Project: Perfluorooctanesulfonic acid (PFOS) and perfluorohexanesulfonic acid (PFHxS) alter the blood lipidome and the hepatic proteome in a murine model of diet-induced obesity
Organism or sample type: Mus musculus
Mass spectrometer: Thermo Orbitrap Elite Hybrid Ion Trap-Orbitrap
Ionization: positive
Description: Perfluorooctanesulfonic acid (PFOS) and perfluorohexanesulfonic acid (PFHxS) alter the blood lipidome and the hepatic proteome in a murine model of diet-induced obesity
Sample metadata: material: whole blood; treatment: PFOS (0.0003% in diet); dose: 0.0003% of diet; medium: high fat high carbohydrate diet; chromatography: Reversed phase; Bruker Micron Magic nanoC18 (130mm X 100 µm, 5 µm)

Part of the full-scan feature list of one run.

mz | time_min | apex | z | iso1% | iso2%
469.106 | 16.76 | 1.3e3 | - | - | -
424.306 | 16.83 | 8.8e2 | - | - | -
468.211 | 16.83 | 8.7e2 | - | - | -
485.359 | 16.88 | 1.5e3 | - | - | -
393.209 | 16.93 | 8.0e3 | 1 | 17 | -
495.148 | 16.93 | 3.8e3 | - | - | -
473.166 | 16.93 | 1.1e3 | - | - | -
489.131 | 16.93 | 8.8e2 | - | - | -
428.891 | 16.95 | 3.1e3 | - | - | -
698.255 | 17.13 | 8.8e2 | - | - | -
359.240 | 17.22 | 8.7e2 | - | - | -
367.196 | 17.29 | 9.6e3 | 1 | 19 | -
525.153 | 17.29 | 1.6e3 | - | - | -
384.223 | 17.29 | 1.5e3 | - | - | -
653.335 | 17.36 | 2.7e3 | - | - | -
470.098 | 17.36 | 2.1e3 | - | - | -
476.306 | 17.38 | 1.5e3 | - | - | -
569.314 | 17.49 | 1.1e3 | 1 | 40 | -
684.203 | 17.54 | 1.4e4 | 1 | 60 | 31
350.186 | 17.54 | 9.7e3 | 1 | 7 | -
758.222 | 17.54 | 3.1e3 | 1 | 69 | -
742.196 | 17.54 | 1.4e3 | - | - | -
365.157 | 17.54 | 1.2e3 | - | - | -
670.173 | 17.54 | 1.1e3 | 1 | 47 | -
653.142 | 17.54 | 1.0e3 | 1 | 48 | -
425.287 | 17.59 | 3.0e3 | - | - | -
441.298 | 17.59 | 2.7e3 | - | - | -
610.312 | 17.59 | 2.4e3 | - | - | -
525.288 | 17.59 | 1.6e3 | - | - | -
697.361 | 17.59 | 1.6e3 | - | - | -
436.879 | 17.59 | 9.3e2 | - | - | -
356.073 | 17.63 | 4.5e3 | - | - | -
409.204 | 17.63 | 2.4e3 | - | - | -
654.339 | 17.63 | 1.1e3 | - | - | -
495.241 | 17.63 | 9.2e2 | - | - | -
1053.774 | 17.75 | 1.1e3 | - | - | -
817.211 | 17.79 | 1.6e3 | - | - | -
389.178 | 17.87 | 5.6e3 | - | - | -
363.163 | 17.87 | 4.5e3 | - | - | -
451.122 | 17.87 | 1.7e3 | - | - | -
